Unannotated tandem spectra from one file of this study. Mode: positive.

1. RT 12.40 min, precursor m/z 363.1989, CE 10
Ion m/z	I(rel)
363.1988	100

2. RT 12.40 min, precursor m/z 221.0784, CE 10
Ion m/z	I(rel)
90.9766	2
133.0859	1
157.0284	1
175.0278	1
198.0008	1
221.0784	100

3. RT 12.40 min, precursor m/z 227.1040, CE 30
Ion m/z	I(rel)
84.9597	27
89.0597	6
102.9702	7
161.0647	27
162.0074	12
163.0027	11
183.0778	40
205.0909	89
207.0540	11
227.1041	100

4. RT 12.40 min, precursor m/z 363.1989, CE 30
Ion m/z	I(rel)
363.1989	100

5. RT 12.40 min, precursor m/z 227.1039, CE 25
Ion m/z	I(rel)
84.9597	7
143.9968	4
144.9921	3
161.0646	6
162.0074	8
163.0027	7
163.9403	2
183.0778	10
205.0909	37
227.1040	100

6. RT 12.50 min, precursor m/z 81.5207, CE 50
Ion m/z	I(rel)
53.0387	7
54.0339	6
56.9649	100
63.9424	7
67.0417	9

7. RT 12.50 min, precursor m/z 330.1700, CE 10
Ion m/z	I(rel)
265.9033	2
330.1700	100

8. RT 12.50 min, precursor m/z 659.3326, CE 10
Ion m/z	I(rel)
658.3304	9
659.3322	100

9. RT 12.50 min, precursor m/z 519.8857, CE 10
Ion m/z	I(rel)
519.4952	1
519.8856	100
520.2197	88

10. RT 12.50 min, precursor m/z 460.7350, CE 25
Ion m/z	I(rel)
70.0647	71
120.0804	5
185.0917	4
254.1608	3
263.1387	100
264.1423	13
320.6634	3
329.6688	3
350.1708	6
378.1951	4

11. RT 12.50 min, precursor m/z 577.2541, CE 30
Ion m/z	I(rel)
72.0811	18
74.0603	14
84.0447	30
102.0552	60
145.0975	12
173.0922	37
187.0715	100
201.0871	36
205.0820	26
302.1346	13

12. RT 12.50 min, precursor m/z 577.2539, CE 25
Ion m/z	I(rel)
74.0603	11
84.0447	18
102.0552	62
173.0923	30
187.0715	100
201.0871	40
205.0820	42
276.1191	14
302.1347	23
377.1667	16

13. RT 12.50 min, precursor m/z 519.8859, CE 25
Ion m/z	I(rel)
70.0630	50
127.0846	100
155.0797	48
263.1377	40
264.1413	6
264.2673	8
500.8787	10
501.2131	8
502.4979	11
519.8857	45

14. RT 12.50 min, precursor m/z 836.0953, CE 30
Ion m/z	I(rel)
110.0716	82
129.1026	46
240.1345	44
246.1563	100
335.2078	45
462.2823	90
490.2771	93
619.3197	60
815.0972	46
836.0948	44

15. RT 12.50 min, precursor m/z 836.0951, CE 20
Ion m/z	I(rel)
246.1562	4
332.6637	1
397.1848	1
490.2777	3
619.3193	2
814.7627	6
815.0964	7
815.4308	4
815.7640	1
836.0949	100

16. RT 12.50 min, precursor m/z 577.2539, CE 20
Ion m/z	I(rel)
84.0446	13
102.0552	70
173.0922	23
187.0714	100
201.0872	47
205.0820	71
276.1191	26
302.1346	37
377.1665	41
502.2509	12

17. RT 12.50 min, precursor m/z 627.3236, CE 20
Ion m/z	I(rel)
129.1023	1
246.1558	1
332.6631	2
397.1864	2
559.3036	2
611.3228	4
611.5746	4
611.8258	3
623.3228	1
627.3231	100

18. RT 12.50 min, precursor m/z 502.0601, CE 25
Ion m/z	I(rel)
70.0654	41
86.0967	50
102.0552	15
129.1024	30
332.6632	14
458.2175	36
458.7188	15
490.2165	100
490.7180	45
491.2179	15

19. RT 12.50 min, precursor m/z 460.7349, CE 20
Ion m/z	I(rel)
70.0648	33
254.1609	3
263.1387	100
264.1422	13
350.1707	9
369.1899	4
378.1952	7
378.6967	3
415.2533	3
451.7296	3

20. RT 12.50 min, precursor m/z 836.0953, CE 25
Ion m/z	I(rel)
246.1563	19
332.6635	8
462.2822	9
490.2769	18
619.3196	11
719.0254	8
814.7624	23
815.0963	30
815.4306	16
836.0950	100

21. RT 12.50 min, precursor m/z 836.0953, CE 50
Ion m/z	I(rel)
70.0656	45
84.0448	16
84.0812	54
86.0968	32
101.0713	12
110.0717	100
129.1026	71
176.1185	11
240.1345	18
267.1091	13

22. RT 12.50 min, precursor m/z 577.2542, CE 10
Ion m/z	I(rel)
187.0714	18
205.0819	53
276.1190	23
302.1346	12
377.1666	100
378.1698	14
476.2350	14
502.2503	12
539.7378	22
540.2391	12

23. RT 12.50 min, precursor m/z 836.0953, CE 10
Ion m/z	I(rel)
836.0950	69
836.4293	100

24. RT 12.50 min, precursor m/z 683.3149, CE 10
Ion m/z	I(rel)
263.1371	1
577.2737	1
683.3140	100

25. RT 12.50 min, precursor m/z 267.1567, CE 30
Ion m/z	I(rel)
57.0698	3
81.0698	2
95.0855	3
113.9637	24
131.9742	3
192.9111	3
202.8955	5
220.9061	6
250.1550	3
267.1567	100

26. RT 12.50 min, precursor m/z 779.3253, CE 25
Ion m/z	I(rel)
127.0833	17
155.0783	17
263.1365	21
466.2276	20
546.7122	13
596.2474	16
648.2582	21
648.7598	13
770.3188	16
779.3246	100

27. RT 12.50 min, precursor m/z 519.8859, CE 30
Ion m/z	I(rel)
70.0629	100
110.0693	15
127.0846	100
155.0797	34
213.0854	15
263.1377	38
264.2673	12
312.1543	8
440.6741	10
502.4979	19

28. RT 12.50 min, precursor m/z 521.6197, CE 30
Ion m/z	I(rel)
86.0963	100
87.0995	4
110.0710	4
132.1017	44
159.0915	8
245.1861	5
264.2685	13
265.2719	15
280.2635	4
503.5016	14

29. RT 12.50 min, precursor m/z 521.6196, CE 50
Ion m/z	I(rel)
69.0697	5
86.0963	100
87.0996	5
110.0711	24
130.0649	10
132.1017	14
159.0915	42
170.0600	5
264.2684	11
265.2719	14

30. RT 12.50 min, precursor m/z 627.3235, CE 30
Ion m/z	I(rel)
84.0810	31
86.0967	27
129.1024	100
240.1343	43
563.2859	33
595.2847	44
595.7859	25
606.7973	34
607.2976	19
615.8448	19

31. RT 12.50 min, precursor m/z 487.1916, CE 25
Ion m/z	I(rel)
101.0948	31
112.0870	39
254.1614	63
314.0717	55
376.1518	29
441.2566	100
441.7300	35
459.1247	30
472.1861	73
472.6877	61

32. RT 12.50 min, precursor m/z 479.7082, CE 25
Ion m/z	I(rel)
175.0340	27
379.1050	4
450.9807	7
456.1882	11
456.6903	6
464.7024	100
465.2040	47
465.7065	13
471.1962	5
479.7079	51

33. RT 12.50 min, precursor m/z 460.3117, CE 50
Ion m/z	I(rel)
70.0633	22
80.9459	5
84.9578	6
87.0423	8
89.0580	100
110.0694	5
120.0789	5
133.0844	13
175.0325	5
365.0583	6

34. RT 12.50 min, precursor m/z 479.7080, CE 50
Ion m/z	I(rel)
60.0558	13
70.0652	100
112.0870	21
120.0808	50
121.0841	4
140.0819	16
175.0341	25
177.1023	5
313.1178	8
358.1076	5

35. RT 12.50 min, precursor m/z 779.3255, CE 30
Ion m/z	I(rel)
70.0616	72
127.0833	100
155.0783	74
263.1363	61
466.2278	28
546.7134	28
596.2465	31
634.2597	26
648.2577	29
779.3243	30

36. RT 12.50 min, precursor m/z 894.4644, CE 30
Ion m/z	I(rel)
86.0969	30
110.0717	100
129.1026	23
169.0976	19
209.1035	25
265.1186	22
412.1613	34
430.1721	72
501.2093	19
657.3451	28

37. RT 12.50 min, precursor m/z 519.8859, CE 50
Ion m/z	I(rel)
70.0629	100
71.0663	4
110.0692	23
127.0846	21
155.0797	4
175.0325	4
185.0901	4
213.0855	7
263.1377	3
264.2673	7

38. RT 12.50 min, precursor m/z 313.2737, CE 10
Ion m/z	I(rel)
120.0807	3
230.8898	3
248.9004	5
295.2266	1
313.2736	100

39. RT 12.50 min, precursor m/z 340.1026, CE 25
Ion m/z	I(rel)
84.9598	5
131.0338	4
141.0182	13
164.0706	100
165.0741	5
275.8437	16
275.9380	5
293.8497	6
316.8861	5
316.9651	5

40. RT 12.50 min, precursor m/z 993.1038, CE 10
Ion m/z	I(rel)
178.2281	2
993.1113	100

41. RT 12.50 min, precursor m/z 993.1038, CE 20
Ion m/z	I(rel)
129.0985	30
175.0306	32
244.1259	12
373.1687	10
972.5002	18
972.8986	9
973.0980	9
989.9079	12
990.1036	14
993.1096	100

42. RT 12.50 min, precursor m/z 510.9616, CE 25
Ion m/z	I(rel)
70.0652	24
120.0808	100
329.1845	21
343.1819	39
350.2289	80
350.7306	27
402.7188	21
416.7157	22
474.3034	23
510.9612	50

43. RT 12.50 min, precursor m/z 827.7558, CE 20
Ion m/z	I(rel)
106.0470	10
129.0993	8
175.0312	10
810.5788	11
824.9200	12
825.0875	12
825.2523	20
825.4185	17
825.5856	13
827.7560	100

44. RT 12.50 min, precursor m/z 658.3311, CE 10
Ion m/z	I(rel)
658.3299	100

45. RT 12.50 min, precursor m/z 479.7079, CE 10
Ion m/z	I(rel)
178.2310	1
438.0829	2
439.0887	1
439.1267	4
450.9796	2
457.1368	5
464.7032	4
475.1477	1
479.7077	100

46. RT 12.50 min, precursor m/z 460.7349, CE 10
Ion m/z	I(rel)
70.0649	10
254.1609	6
263.1389	100
264.1422	9
350.1707	14
378.1951	7
378.6967	2
415.2540	8
451.7295	4
460.7347	100

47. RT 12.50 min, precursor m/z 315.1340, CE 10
Ion m/z	I(rel)
214.9176	1
232.9281	1
315.1339	100

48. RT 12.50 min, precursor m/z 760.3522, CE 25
Ion m/z	I(rel)
70.0637	31
110.0699	8
127.0852	57
155.0802	46
263.1379	100
264.1415	11
367.1602	19
438.2339	16
466.2289	35
760.3516	21

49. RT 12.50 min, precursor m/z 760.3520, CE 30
Ion m/z	I(rel)
70.0631	83
110.0693	21
127.0846	100
155.0796	67
263.1375	97
264.1411	11
310.1382	12
367.1598	26
438.2336	17
466.2287	21

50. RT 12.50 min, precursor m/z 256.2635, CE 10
Ion m/z	I(rel)
214.9176	1
215.0228	1
232.9282	1
233.0334	1
239.1490	3
256.2635	100

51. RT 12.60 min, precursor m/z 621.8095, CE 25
Ion m/z	I(rel)
70.0634	9
155.0800	7
456.7132	5
459.7187	33
460.2203	13
492.2323	7
510.2304	6
536.7560	100
537.2575	47
537.7587	9

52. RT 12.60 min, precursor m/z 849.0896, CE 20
Ion m/z	I(rel)
204.0835	10
274.0894	28
698.0392	52
698.3736	57
698.7080	32
699.0423	12
752.0570	80
752.3915	100
752.7256	57
753.0599	25

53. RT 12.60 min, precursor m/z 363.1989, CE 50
Ion m/z	I(rel)
56.9640	2
84.9590	3
154.0860	1
176.9375	1
274.1264	1
363.1988	100

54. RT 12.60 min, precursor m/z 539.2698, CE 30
Ion m/z	I(rel)
86.0965	20
120.0808	100
173.0557	17
175.0342	9
175.1189	9
235.1078	19
292.1291	49
320.1240	24
405.2131	23
445.2516	36

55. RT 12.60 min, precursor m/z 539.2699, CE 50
Ion m/z	I(rel)
70.0652	10
72.0808	20
86.0964	26
120.0807	100
129.1022	8
158.0923	9
173.0556	13
175.1188	15
235.1077	10
241.1181	8

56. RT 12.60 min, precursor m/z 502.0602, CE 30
Ion m/z	I(rel)
70.0654	98
84.0446	22
84.0810	39
86.0967	100
102.0551	28
129.1024	72
240.1342	23
458.2174	52
458.7189	24
490.2167	39

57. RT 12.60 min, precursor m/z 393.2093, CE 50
Ion m/z	I(rel)
56.9647	12
57.0698	11
70.0650	10
84.9595	10
86.0963	15
120.0805	19
134.0963	17
149.0232	44
150.0267	22
393.2092	100

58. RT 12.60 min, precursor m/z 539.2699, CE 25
Ion m/z	I(rel)
86.0965	19
120.0809	100
173.0557	18
235.1077	28
292.1291	85
320.1240	60
387.2026	19
405.2130	53
433.2080	16
445.2516	62

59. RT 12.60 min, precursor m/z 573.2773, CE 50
Ion m/z	I(rel)
70.0654	57
84.0447	52
86.0967	77
102.0553	40
110.0716	31
132.1022	29
136.0760	36
195.0879	27
239.1141	100
352.1980	40

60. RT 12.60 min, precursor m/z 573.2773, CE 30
Ion m/z	I(rel)
84.0447	29
86.0967	100
102.0552	93
132.1021	84
136.0759	34
239.1140	54
243.1341	56
245.0770	37
352.1981	63
423.2350	86

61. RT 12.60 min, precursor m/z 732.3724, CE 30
Ion m/z	I(rel)
70.0655	42
129.1025	42
173.1287	73
201.1236	100
233.1287	36
240.1345	11
260.1971	15
261.1236	21
272.1607	16
332.1606	14

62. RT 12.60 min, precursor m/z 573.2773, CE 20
Ion m/z	I(rel)
86.0967	67
102.0552	68
132.1021	100
243.1340	43
245.0769	41
261.1446	19
332.1089	22
352.1979	16
423.2349	72
424.2381	13

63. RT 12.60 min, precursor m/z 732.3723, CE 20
Ion m/z	I(rel)
129.1025	16
173.1286	31
201.1235	100
260.1970	13
272.1605	75
596.7954	77
597.2969	40
632.3139	25
632.8154	15
732.3722	13

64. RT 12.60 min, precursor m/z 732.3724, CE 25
Ion m/z	I(rel)
70.0655	15
129.1025	24
173.1287	44
201.1236	100
233.1287	16
260.1970	12
261.1236	13
272.1606	34
596.7955	24
597.2970	15

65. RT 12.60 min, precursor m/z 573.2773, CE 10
Ion m/z	I(rel)
86.0966	2
132.1021	8
261.1446	2
423.2348	5
507.7298	12
508.2311	6
508.7321	1
564.2718	6
564.7732	4
573.2769	100

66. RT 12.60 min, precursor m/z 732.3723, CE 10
Ion m/z	I(rel)
201.1233	2
260.1970	1
272.1604	5
596.7950	6
597.2963	3
597.7982	1
632.3148	2
632.8157	2
666.8248	1
732.3720	100

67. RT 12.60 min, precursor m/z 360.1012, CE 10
Ion m/z	I(rel)
276.9541	1
289.1794	1
294.9647	1
318.9762	1
319.1939	1
336.9854	1
337.2052	1
341.3049	1
360.1009	100

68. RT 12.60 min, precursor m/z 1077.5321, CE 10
Ion m/z	I(rel)
1077.5310	100

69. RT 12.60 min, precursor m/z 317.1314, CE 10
Ion m/z	I(rel)
275.8875	1
293.8973	3
308.1261	24
317.1312	100

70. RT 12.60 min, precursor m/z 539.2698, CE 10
Ion m/z	I(rel)
320.1238	1
433.2083	1
445.2517	1
539.2696	100

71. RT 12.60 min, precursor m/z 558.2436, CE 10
Ion m/z	I(rel)
557.1964	1
557.2777	1
558.2428	100

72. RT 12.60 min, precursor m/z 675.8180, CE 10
Ion m/z	I(rel)
675.8173	100

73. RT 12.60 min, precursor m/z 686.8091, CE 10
Ion m/z	I(rel)
686.8080	100

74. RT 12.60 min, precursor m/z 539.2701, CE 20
Ion m/z	I(rel)
120.0809	39
235.1078	18
292.1292	56
320.1241	61
387.2027	17
405.2132	46
433.2082	33
445.2517	54
504.2452	23
539.2697	100

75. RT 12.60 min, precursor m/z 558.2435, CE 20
Ion m/z	I(rel)
175.1188	2
472.2189	5
472.7209	2
549.2376	5
549.7377	3
550.2398	1
558.2430	100

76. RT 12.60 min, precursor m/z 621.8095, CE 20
Ion m/z	I(rel)
143.1158	2
459.7187	6
460.2190	2
492.2311	2
510.2303	2
536.7558	100
537.2573	48
537.7585	9
621.8090	19

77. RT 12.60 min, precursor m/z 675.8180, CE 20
Ion m/z	I(rel)
145.0609	18
175.1190	13
274.1034	26
428.1412	14
445.2517	39
446.1517	27
574.2943	28
593.2201	13
645.3313	49
675.8174	100

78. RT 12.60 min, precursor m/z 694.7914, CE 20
Ion m/z	I(rel)
175.1190	1
445.2513	1
472.2191	4
472.7207	2
558.2444	1
685.7856	6
686.2861	3
686.7867	1
694.7908	100

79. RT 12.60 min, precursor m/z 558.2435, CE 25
Ion m/z	I(rel)
112.0868	2
175.1189	11
445.2513	2
472.2186	16
472.7195	7
528.2267	2
549.2374	15
549.7374	9
550.2373	2
558.2428	100

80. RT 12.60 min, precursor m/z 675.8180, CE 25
Ion m/z	I(rel)
102.0551	41
145.0608	60
187.0714	32
274.1034	46
428.1412	35
445.2517	72
446.1516	40
574.2944	54
645.3313	100
646.3342	25

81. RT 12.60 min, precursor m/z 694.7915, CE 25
Ion m/z	I(rel)
175.1190	5
445.2515	2
472.2188	14
472.7205	5
521.2193	3
558.2435	3
685.7856	18
686.2862	12
686.7870	4
694.7908	100

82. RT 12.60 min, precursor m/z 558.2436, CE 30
Ion m/z	I(rel)
70.0653	12
112.0871	14
175.1189	53
445.2509	14
472.2188	44
472.7199	21
528.2262	11
549.2381	35
549.7375	23
558.2429	100

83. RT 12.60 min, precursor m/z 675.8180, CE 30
Ion m/z	I(rel)
102.0551	79
120.0809	41
145.0609	81
175.1191	27
187.0715	53
274.1035	37
428.1412	34
445.2518	71
574.2945	48
645.3314	100

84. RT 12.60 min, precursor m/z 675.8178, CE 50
Ion m/z	I(rel)
60.0443	27
72.0807	44
84.0443	37
86.0963	29
102.0549	74
117.0658	27
120.0807	100
145.0606	29
175.1188	33
187.0712	30

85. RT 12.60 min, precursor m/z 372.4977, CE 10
Ion m/z	I(rel)
133.0858	28
175.0341	91
327.2010	49
330.9642	38
331.9139	26
348.9275	39
348.9749	35
349.8555	60
349.9601	100
355.1961	60

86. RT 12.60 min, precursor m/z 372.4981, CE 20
Ion m/z	I(rel)
70.0289	27
89.0598	25
133.0860	33
175.0342	100
304.9921	27
315.1484	42
322.1234	20
327.2013	29
336.1210	22
353.8251	39

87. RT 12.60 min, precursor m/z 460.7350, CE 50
Ion m/z	I(rel)
60.0438	4
70.0646	100
71.0679	3
112.0864	8
120.0803	11
157.1078	4
171.0759	4
209.1393	4
237.1342	5
263.1387	5

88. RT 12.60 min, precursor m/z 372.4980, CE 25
Ion m/z	I(rel)
70.0289	50
89.0598	29
120.0808	63
133.0859	31
175.0341	100
175.1189	27
315.1480	36
322.1233	36
336.1208	23
353.8251	34

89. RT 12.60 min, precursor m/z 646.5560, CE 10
Ion m/z	I(rel)
573.7809	4
574.0319	4
574.2823	3
574.5346	1
646.5553	100

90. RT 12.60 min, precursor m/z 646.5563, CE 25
Ion m/z	I(rel)
186.0737	31
204.0844	29
249.1577	34
533.2682	35
533.5186	37
573.7811	27
574.0325	32
642.9960	100
643.3304	98
643.6645	58

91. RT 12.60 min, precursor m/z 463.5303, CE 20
Ion m/z	I(rel)
60.0447	3
117.0657	1
145.0609	3
175.1187	2
388.2303	2
408.1475	1
445.2518	7
457.5263	2
458.6713	1
463.5296	100

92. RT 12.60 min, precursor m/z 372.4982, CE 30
Ion m/z	I(rel)
70.0289	39
70.0653	21
72.0810	21
86.0966	20
89.0599	24
120.0808	100
133.0861	18
175.0342	71
175.1189	28
315.1483	13

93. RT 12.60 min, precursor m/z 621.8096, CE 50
Ion m/z	I(rel)
70.0636	100
86.0949	8
110.0699	41
127.0853	15
143.1163	4
155.0802	12
213.0858	12
298.1497	4
310.1390	5
350.1455	4

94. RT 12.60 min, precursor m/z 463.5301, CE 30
Ion m/z	I(rel)
60.0445	100
70.0652	18
86.0965	30
102.0550	39
117.0659	36
120.0807	15
145.0608	42
175.1189	43
388.2301	18
445.2515	68

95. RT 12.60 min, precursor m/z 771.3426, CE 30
Ion m/z	I(rel)
70.0617	50
110.0679	32
127.0833	49
155.0783	35
263.1364	100
264.1397	12
367.1593	10
640.2757	13
640.7771	11
771.3417	13

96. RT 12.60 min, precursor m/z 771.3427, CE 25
Ion m/z	I(rel)
70.0616	19
110.0678	12
127.0833	29
155.0783	23
263.1363	92
466.2285	16
626.2784	9
640.2757	34
640.7773	20
771.3422	100

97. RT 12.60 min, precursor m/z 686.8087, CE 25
Ion m/z	I(rel)
175.0342	3
175.1189	12
296.0851	2
445.2510	7
468.1332	9
469.1354	1
470.1078	2
556.2835	4
617.1755	2
686.8083	100

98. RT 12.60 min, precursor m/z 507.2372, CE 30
Ion m/z	I(rel)
70.0640	95
110.0703	16
127.0856	100
128.0888	6
155.0806	31
185.0912	4
213.0862	41
263.1383	59
264.1419	8
312.1548	11

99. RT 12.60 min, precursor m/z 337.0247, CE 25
Ion m/z	I(rel)
196.0182	23
206.0025	7
208.9897	14
224.0131	100
225.0163	7
227.0003	7
236.9846	61
249.9924	9
273.8474	12
295.9979	37

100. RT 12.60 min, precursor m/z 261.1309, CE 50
Ion m/z	I(rel)
56.9638	41
84.9588	100
93.0565	23
102.9695	16
111.8911	26
129.9018	36
147.9124	32
165.9231	37
183.9337	15
261.1307	15

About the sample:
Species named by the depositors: Homo sapiens
Title: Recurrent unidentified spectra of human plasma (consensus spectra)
